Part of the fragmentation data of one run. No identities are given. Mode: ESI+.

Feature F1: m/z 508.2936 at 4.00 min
mz = 86.096; 116.060; 116.075; 117.078; 177.094; 183.142; 188.070; 229.159; 237.129; 252.150; 255.104; 260.041; 265.112; 283.094; 309.150; 391.222; 490.231; 508.288
Relative = 118; 133; 236; 160; 118; 111; 118; 562; 225; 999; 215; 112; 114; 179; 126; 112; 118; 530

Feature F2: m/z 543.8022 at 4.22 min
mz = 116.070; 132.101; 169.134; 211.143; 215.137; 218.086; 229.111; 229.153; 230.155; 233.137; 244.124; 245.127; 255.123; 313.157; 360.174; 365.160; 376.227; 386.192
Relative = 999; 63; 43; 63; 43; 39; 43; 394; 45; 101; 49; 42; 41; 54; 50; 45; 39; 54

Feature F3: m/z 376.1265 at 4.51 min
mz = 116.071; 147.062; 166.085; 167.063; 167.080; 169.070; 171.136; 173.128; 174.128; 185.070; 213.029; 213.060; 232.134; 244.163; 330.117; 331.133; 332.125; 376.131
Relative = 118; 94; 105; 194; 112; 82; 91; 104; 150; 463; 81; 251; 107; 90; 407; 205; 82; 999

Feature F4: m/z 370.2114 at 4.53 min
mz = 132.103; 178.061; 179.061; 183.146; 206.055; 211.149; 229.153; 230.157; 255.117; 273.084; 273.135; 274.134; 301.127; 302.135
Relative = 45; 75; 33; 122; 104; 57; 546; 164; 33; 32; 999; 156; 328; 42

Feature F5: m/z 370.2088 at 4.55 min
mz = 160.052; 178.062; 183.119; 183.149; 184.152; 188.043; 206.056; 211.145; 229.154; 230.154; 255.124; 256.126; 273.132; 274.135; 301.129; 302.131
Relative = 139; 65; 38; 157; 48; 79; 102; 61; 999; 83; 49; 35; 628; 118; 538; 128

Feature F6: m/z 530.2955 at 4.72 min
mz = 115.086; 123.049; 155.048; 155.084; 183.140; 197.134; 229.122; 229.156; 235.143; 236.143; 244.137; 245.115; 256.108; 345.114; 366.221; 376.208; 465.167; 530.298
Relative = 108; 142; 175; 156; 200; 131; 139; 999; 137; 127; 214; 198; 142; 123; 135; 148; 119; 266

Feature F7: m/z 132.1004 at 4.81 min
mz = 84.864; 85.036; 86.096; 132.098
Relative = 78; 74; 351; 999

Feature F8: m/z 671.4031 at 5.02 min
mz = 116.075; 170.051; 215.141; 218.139; 266.138; 271.182; 279.171; 295.169; 296.162; 346.974; 348.660; 360.189; 376.221; 377.224; 392.213; 468.217; 473.271; 671.401
Relative = 109; 147; 151; 116; 120; 116; 120; 192; 129; 131; 107; 177; 315; 109; 227; 123; 999; 212

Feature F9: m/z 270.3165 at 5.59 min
mz = 156.166; 166.183; 175.107; 199.172; 237.137; 261.068; 270.316
Relative = 89; 44; 64; 74; 47; 118; 999

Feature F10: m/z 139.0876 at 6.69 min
mz = 108.077; 109.081; 123.052; 139.089
Relative = 61; 51; 37; 999

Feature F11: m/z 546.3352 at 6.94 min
mz = 200.143; 263.008; 263.046; 274.068; 295.145; 302.146; 319.110; 344.215; 350.171; 375.131; 375.163; 376.173; 403.296; 431.217; 431.251; 432.231; 487.300; 488.319
Relative = 143; 166; 211; 141; 118; 98; 310; 111; 83; 171; 385; 179; 103; 171; 133; 108; 999; 209

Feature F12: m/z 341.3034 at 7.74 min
mz = 95.082; 96.089; 109.105; 111.109; 128.970; 137.127; 213.108; 229.222; 263.053; 285.274; 286.299; 307.773
Relative = 789; 999; 815; 775; 250; 434; 237; 723; 237; 763; 697; 316

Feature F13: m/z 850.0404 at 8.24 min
mz = 230.934; 271.096; 308.116; 311.255; 370.988; 414.199; 512.243; 561.411; 579.540; 623.402; 676.001; 685.459; 756.756; 808.004; 808.943; 808.999; 848.514; 850.041
Relative = 100; 116; 152; 114; 126; 133; 107; 102; 135; 123; 126; 104; 116; 999; 180; 173; 121; 593

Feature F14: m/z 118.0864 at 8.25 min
mz = 94.563; 118.088
Relative = 84; 999

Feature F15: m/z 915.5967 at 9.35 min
mz = 285.208; 285.243; 300.262; 328.306; 347.093; 405.109; 405.130; 406.143; 551.510; 552.507; 631.341; 632.332; 645.349; 646.345; 659.359; 674.383; 687.407; 915.601
Relative = 33; 75; 28; 40; 48; 31; 32; 32; 26; 58; 82; 63; 55; 61; 38; 58; 66; 999

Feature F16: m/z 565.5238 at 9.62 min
mz = 94.904; 99.084; 109.105; 183.882; 187.060; 193.079; 221.145; 269.948; 278.969; 282.282; 292.361; 300.797; 310.361; 361.205; 562.331; 563.331; 563.373; 565.517
Relative = 35; 73; 223; 35; 91; 77; 71; 33; 33; 88; 33; 62; 68; 68; 68; 66; 64; 999

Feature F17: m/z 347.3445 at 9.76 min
mz = 88.039; 123.081; 154.086
Relative = 529; 999; 529

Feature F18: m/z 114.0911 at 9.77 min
mz = 105.850; 114.091
Relative = 175; 999

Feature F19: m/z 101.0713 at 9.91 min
mz = 86.261; 101.071
Relative = 43; 999

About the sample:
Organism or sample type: Staphylococcus epidermidis
Acquired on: maXis
Extract: methanol
Setting: healthy human skin isolate
Material: bacterial culture supernatant extract
Medium: Tryptic Soy Broth
Dataset: Staphylococcus healthy skin isolates
